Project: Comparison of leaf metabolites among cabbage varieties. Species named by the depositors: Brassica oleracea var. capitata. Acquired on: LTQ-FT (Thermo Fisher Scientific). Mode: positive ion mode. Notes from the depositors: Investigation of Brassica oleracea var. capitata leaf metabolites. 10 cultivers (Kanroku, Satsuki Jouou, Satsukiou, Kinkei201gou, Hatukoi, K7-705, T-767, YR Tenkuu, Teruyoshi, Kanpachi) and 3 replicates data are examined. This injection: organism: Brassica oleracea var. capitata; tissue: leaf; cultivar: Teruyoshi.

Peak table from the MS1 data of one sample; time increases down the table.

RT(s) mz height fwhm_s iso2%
981 223.493 1.1e4 39 -
981 540.604 6.7e3 20 -
984 172.133 7.1e3 29 -
984 540.593 4.8e3 28 -
986 382.029 1.8e4 20 -
986 198.185 1.2e4 22 -
986 811.902 9.8e3 35 -
988 495.114 1.2e4 51 -
988 391.283 1.0e4 10 -
988 818.371 4.6e3 25 -
995 963.375 3.4e4 14 -
995 987.462 2.2e4 16 -
995 733.155 1.9e4 8 -
995 372.125 1.0e4 16 -
995 611.276 5.7e3 12 -
998 425.065 1.6e4 8 -
998 294.263 1.3e4 12 -
998 372.120 8.3e3 12 -
1000 308.000 1.6e4 30 -
1000 224.185 1.2e4 10 -
1000 309.997 9.4e3 24 -
1000 811.877 6.4e3 56 -
1004 437.115 1.3e4 7 -
1004 493.116 8.0e3 49 -
1006 611.287 3.4e4 428 -
1006 1495.785 1.4e4 21 -
1006 810.452 1.0e4 17 -
1007 249.206 1.4e4 9 -
1007 377.032 1.2e4 65 -
1007 1119.650 1.0e4 145 -
1007 195.087 9.9e3 15 -
1009 1146.752 1.5e4 20 -
1009 1118.765 8.3e3 25 -
1012 811.902 8.2e3 15 -
1014 551.351 2.3e4 20 -
1014 610.274 1.5e4 23 -
1014 610.295 1.2e4 24 -
1014 378.017 4.6e3 18 -
1016 1139.649 1.1e4 17 -
1018 327.107 1.9e4 8 -
1018 1123.602 6.3e3 18 -
1018 300.198 5.5e3 8 -
1020 380.036 1.3e4 36 -
1020 235.173 4.8e3 18 -
1022 205.093 3.4e4 6 -
1022 281.095 3.1e4 8 -
1022 249.206 1.5e4 18 -
1022 224.011 6.1e3 10 -
1024 381.035 2.7e4 42 -
1024 607.264 8.1e3 12 -
1027 246.119 2.7e4 12 -
1027 1495.795 1.6e4 53 -
1027 223.494 1.1e4 12 -
1028 573.200 3.8e4 8 -
1028 483.106 3.1e4 21 -
1028 485.117 2.2e4 18 -
1030 1034.445 3.1e4 16 -
1030 1101.219 2.6e4 7 -
1032 449.055 2.6e4 12 -
1032 817.194 2.4e4 11 -
1032 1101.618 2.1e4 16 -
1032 690.300 1.4e4 14 -
1032 379.043 6.5e3 29 -
1034 1185.277 3.9e4 11 -
1034 498.169 3.6e4 8 -
1034 914.103 3.3e4 12 -
1034 834.154 2.3e4 14 -
1034 957.107 1.9e4 11 -
1034 737.216 1.6e4 16 -
1034 198.185 1.3e4 14 -
1034 195.088 1.1e4 11 -
1034 951.048 1.0e4 9 -
1034 249.202 7.4e3 17 -
1036 249.206 2.9e4 12 -
1036 931.161 2.8e4 11 -
1036 931.127 2.6e4 12 -
1036 834.181 2.5e4 11 -
1036 948.209 2.0e4 18 -
1036 467.084 1.8e4 14 -
1036 1035.947 1.5e4 14 -
1036 968.074 1.3e4 20 -
1036 207.159 1.0e4 9 -
1036 1057.271 8.5e3 9 -
1038 1104.705 1.7e4 12 -
1043 1074.366 1.9e4 11 -
1043 308.000 1.3e4 20 -
1045 810.453 8.4e3 22 -
1045 377.046 7.2e3 13 -
1049 380.036 1.3e4 15 -
1049 199.029 9.3e3 17 -
1049 811.440 7.8e3 35 -
1051 381.035 2.2e4 20 -
1051 223.492 9.3e3 43 -
1054 540.612 3.8e4 22 -
1054 549.181 2.0e4 11 -
1054 391.284 1.1e4 47 -
1056 1124.680 3.9e4 77 -
1056 224.185 1.5e4 39 -
1056 308.000 1.1e4 35 -
1056 195.087 1.1e4 16 -
1057 294.263 1.0e4 33 -
1060 402.191 3.5e4 8 -
1062 495.114 1.6e4 11 -
1062 988.970 1.3e4 11 -
1062 294.264 1.1e4 30 -
1062 324.206 1.0e4 39 -
1062 381.026 5.8e3 24 -
1064 876.259 3.0e4 13 -
1064 541.281 1.2e4 45 -
1064 223.498 7.8e3 26 -
1064 540.938 5.7e3 22 -
1067 382.029 1.8e4 17 -
1067 818.913 1.4e4 78 -
1067 236.178 6.0e3 39 -
1069 381.035 2.1e4 28 -
1069 610.273 1.4e4 17 -
1071 267.236 5.5e3 40 -
1073 199.029 9.6e3 16 -
1073 1118.791 4.8e3 15 -
1075 540.946 3.1e4 61 -
1075 611.276 6.9e3 26 -
1077 531.170 3.5e4 9 -
1077 1119.766 6.0e3 24 -
1082 382.029 1.5e4 25 -
1082 834.406 1.1e4 28 -
1082 379.043 7.3e3 24 -
1084 1146.752 2.3e4 31 45
1084 610.211 1.3e4 21 -
1084 1119.650 1.1e4 45 -
1084 1118.763 8.8e3 26 -
1084 143.118 6.7e3 61 -
1086 380.037 1.2e4 31 -
1086 308.000 1.2e4 15 -
1086 1121.730 9.5e3 59 -
1086 469.347 6.8e3 17 -
1088 641.270 1.4e4 80 -
1090 811.901 1.3e4 14 -
1090 198.185 1.2e4 76 -
1090 324.207 8.1e3 14 -
1093 386.041 3.1e4 10 -
1093 249.206 1.7e4 38 -
1093 1139.650 1.5e4 15 -
1093 142.097 9.7e3 37 -
1093 612.289 6.7e3 44 -
1093 610.305 6.1e3 55 -
1095 224.185 1.2e4 19 -
1095 810.453 8.6e3 35 -
1095 469.339 8.3e3 20 -
1097 812.417 1.4e4 42 -
1097 406.164 1.1e4 27 -
1098 308.000 9.5e3 9 -
1100 339.100 3.9e4 11 -
1100 356.134 3.1e4 9 -
1100 947.382 1.7e4 7 -
1100 294.264 1.3e4 16 -
1100 387.128 1.2e4 14 -
1100 1102.629 7.5e3 9 -
1102 355.094 3.3e4 11 -
1102 339.111 2.0e4 9 -
1102 493.117 1.2e4 34 -
1102 339.114 8.5e3 11 -
1103 400.066 2.0e4 9 -
1103 382.029 1.7e4 27 -
1103 495.113 1.5e4 27 -
1106 344.115 2.8e4 9 -
1106 318.143 1.7e4 9 -
1106 318.165 1.3e4 12 -
1106 223.494 1.2e4 23 -
1106 195.087 1.2e4 68 -
1106 609.234 8.2e3 40 -
1106 235.173 7.1e3 78 -
1109 458.126 3.3e4 11 -
1109 223.496 1.1e4 16 -
1109 963.373 9.7e3 12 -
1111 235.183 3.6e4 13 -
1111 372.128 2.3e4 7 -
1111 441.086 1.1e4 7 -
1111 441.094 1.0e4 11 -
1112 355.107 1.1e4 19 -
1112 379.043 7.5e3 23 -
1114 387.128 2.9e4 9 -
1119 497.104 1.2e4 14 -
1119 811.872 4.7e3 16 -
1121 381.035 2.4e4 16 -
1121 224.185 2.0e4 32 -
1121 294.264 1.1e4 47 -
1121 198.185 1.1e4 19 -
1123 496.119 2.2e4 11 -
1125 877.145 2.9e4 8 -
1125 374.144 2.3e4 7 -
1125 574.024 2.2e4 8 -
1125 1049.451 1.9e4 11 -
1125 549.042 1.8e4 8 -
1125 1118.765 8.2e3 32 -
1130 551.351 2.1e4 13 -
1130 207.159 9.7e3 9 -
1132 470.100 3.6e4 9 -
1132 387.127 3.2e4 11 -
1132 540.604 7.9e3 33 -
1134 195.087 9.3e3 8 -
1136 324.207 7.6e3 49 -
1138 309.997 9.9e3 17 -
1140 224.185 1.4e4 17 -
1140 540.593 7.8e3 42 -
1140 609.234 5.8e3 22 -
1143 332.164 2.6e4 9 -
1143 267.236 9.4e3 26 -
1145 358.095 4.0e4 6 -
1145 332.169 2.5e4 9 -
1147 476.227 3.2e4 10 -
1147 811.879 6.1e3 26 -
1149 224.185 1.6e4 25 -
1149 353.134 1.5e4 8 -
1149 198.185 1.2e4 18 -
1149 812.419 8.0e3 20 -
1149 810.953 7.5e3 26 -
1149 143.118 6.1e3 13 -
1151 381.035 2.8e4 33 -
1151 391.284 8.4e3 20 -
1156 570.217 2.1e4 13 -
1156 380.037 1.3e4 24 -
1158 225.075 3.4e4 5 -
1158 310.162 2.8e4 12 -
1158 310.158 2.6e4 7 -
1160 382.029 2.0e4 40 -
1160 457.092 1.2e4 7 -
1161 404.151 3.8e4 14 -
1161 1003.475 2.5e4 9 -
1161 995.400 2.2e4 11 -
1161 387.128 1.9e4 16 -
1161 790.237 1.2e4 7 -
1163 540.946 3.5e4 49 -
1163 493.116 1.4e4 25 -
1163 495.113 1.2e4 25 -
1163 811.902 8.7e3 7 -
1163 1123.595 6.3e3 21 -
1165 607.265 1.5e4 16 -
1165 1140.653 1.3e4 65 -
1165 309.997 1.3e4 63 -
1167 1102.621 8.3e3 65 -
1167 101.071 4.7e3 17 -
1170 381.035 2.1e4 14 -
1172 380.022 1.8e4 138 -
1172 382.029 1.7e4 9 -
1172 1121.731 1.1e4 69 -
1172 294.263 1.1e4 28 -
1174 380.037 1.1e4 24 -
1174 1118.762 8.6e3 49 -
1176 904.307 2.4e4 8 -
1176 626.279 8.2e3 10 -
1178 1104.702 1.1e4 47 -
1178 142.097 1.1e4 43 -
1180 308.000 1.4e4 24 -
1180 818.396 1.0e4 19 -
1183 381.035 2.5e4 13 -
1183 391.283 8.5e3 13 -
1183 324.207 6.8e3 48 -
1185 249.206 1.8e4 22 -
1185 239.211 1.1e4 31 -
1185 223.497 9.7e3 34 -
1188 1082.316 2.3e4 6 -
1190 360.150 5.8e3 13 -
1192 494.147 2.2e4 18 -
1192 249.205 1.9e4 20 -
1192 1101.734 7.7e3 22 -
1192 811.879 7.0e3 24 -
1194 391.135 1.7e4 13 -
1194 195.087 1.2e4 33 -
1194 198.185 1.2e4 28 -
1194 540.604 8.6e3 35 -
1197 811.902 1.6e4 34 -
1199 876.259 3.8e4 9 -
1199 381.035 2.4e4 41 -
1199 541.280 2.0e4 32 -
1201 224.185 1.5e4 26 -
1201 811.439 8.4e3 30 -
1203 382.029 1.9e4 11 -
1203 495.113 1.5e4 11 -
1203 294.263 9.2e3 17 -
1203 609.233 5.6e3 17 -
1207 249.206 1.8e4 15 -
1210 834.406 9.2e3 42 -
1212 339.100 7.6e3 11 -
1214 470.356 2.3e4 112 -
1214 387.128 1.6e4 10 -
1214 267.236 7.1e3 36 -
1214 378.018 4.2e3 42 -
1216 382.029 2.1e4 21 -
1216 199.029 1.3e4 95 -
1218 223.499 1.2e4 36 -
1218 812.419 1.2e4 60 -
1218 294.263 1.1e4 18 -
1218 143.118 8.7e3 53 -
1218 469.347 8.7e3 52 -
1220 495.113 1.5e4 34 -
1220 612.289 1.1e4 45 -
1220 810.954 7.7e3 91 -
1223 308.000 1.2e4 59 -
1223 613.211 5.8e3 19 -
1225 369.117 2.1e4 10 -
1225 1495.781 1.6e4 255 -
1225 540.592 4.8e3 50 -
1227 308.106 3.9e4 11 -
1227 224.185 1.8e4 13 -
1227 341.131 1.6e4 13 -
1227 223.500 9.7e3 19 -
1227 469.339 8.6e3 111 -
1227 1120.654 6.8e3 24 -
1229 251.080 3.0e4 8 -
1229 641.270 1.6e4 23 -
1231 198.185 1.2e4 20 -
1233 381.035 2.4e4 13 -
1233 380.038 1.1e4 38 -
1236 249.206 1.5e4 20 -
1238 1147.755 1.8e4 28 -
1238 382.029 1.5e4 11 -
1238 1101.763 4.9e3 30 -
1240 224.185 1.8e4 28 -
1240 1123.596 6.0e3 43 -
1242 540.243 2.4e4 8 -
1242 249.206 1.8e4 9 -
1242 640.287 6.2e3 16 -
1244 418.011 2.3e4 7 -
1244 382.029 2.0e4 11 -
1244 198.185 1.3e4 23 -
1244 391.284 1.0e4 11 -
1246 418.019 2.6e4 9 -
1246 822.318 2.4e4 9 -
1246 551.351 2.4e4 13 -
1246 1119.767 7.5e3 21 -
1249 381.035 2.1e4 11 -
1249 1124.593 5.7e3 24 -
1251 1146.752 2.7e4 30 -
1255 1121.730 1.4e4 40 -
1257 308.000 1.0e4 19 -
1257 199.029 9.4e3 9 -
1259 381.035 2.4e4 10 -
1259 495.114 2.0e4 16 -
1259 493.117 2.0e4 14 -
1259 308.112 1.9e4 8 -
1259 249.206 1.7e4 16 -
1259 294.263 1.2e4 61 -
1260 382.029 2.1e4 27 -
1260 540.604 1.1e4 31 -
1260 640.284 7.6e3 12 -
1263 224.185 1.7e4 12 -
1263 198.185 8.5e3 12 -
1265 1110.365 3.1e4 6 -
1265 470.356 2.8e4 73 -
1265 309.997 1.4e4 96 -
1265 810.452 9.7e3 51 -
1265 611.264 5.7e3 20 -
1267 202.089 1.4e4 10 -
1269 811.877 1.0e4 38 -
1269 199.029 9.1e3 26 -
1271 612.207 1.9e4 290 -
1271 142.097 1.2e4 51 -
1273 1104.705 9.6e3 36 -
1278 381.035 2.5e4 9 -
1278 249.206 1.3e4 17 -
1284 382.029 1.7e4 9 -
1284 818.914 1.7e4 33 -
1286 381.035 2.7e4 41 -
1286 308.000 1.4e4 21 -
1290 224.185 2.1e4 37 -
1290 446.291 1.8e4 12 -
1292 1119.768 9.3e3 12 -
1292 610.305 8.2e3 121 -
1292 223.502 8.0e3 11 -
1293 467.153 3.4e4 9 -
1293 212.118 2.0e4 12 -
1295 223.499 1.0e4 12 -
1297 348.159 2.7e4 7 -
1297 142.097 1.1e4 17 -
1299 1141.662 8.1e3 21 -
1301 198.185 1.1e4 13 -
1301 1101.733 1.0e4 39 -
1304 541.281 2.4e4 35 -
1304 294.263 1.1e4 19 -
1304 810.954 7.8e3 78 -
1304 611.264 6.2e3 30 -
1306 811.902 1.2e4 81 -
1306 812.415 1.2e4 24 -
1306 1102.622 1.0e4 47 -
1308 376.060 6.4e3 24 -
1308 1118.795 5.8e3 20 -
1310 249.206 1.7e4 13 -
1312 1118.645 1.7e4 265 -
1312 198.185 8.5e3 15 -
1314 469.122 3.9e4 7 -
1314 309.997 1.1e4 28 -
1314 1104.705 1.0e4 23 -
1314 143.118 9.9e3 32 -
1314 195.087 9.2e3 22 -
1314 818.395 6.5e3 37 -
1317 811.400 2.7e4 86 -
1317 380.022 2.0e4 240 -
1317 249.206 1.5e4 24 -
1317 1118.763 1.3e4 71 -
1317 810.336 5.3e3 11 -
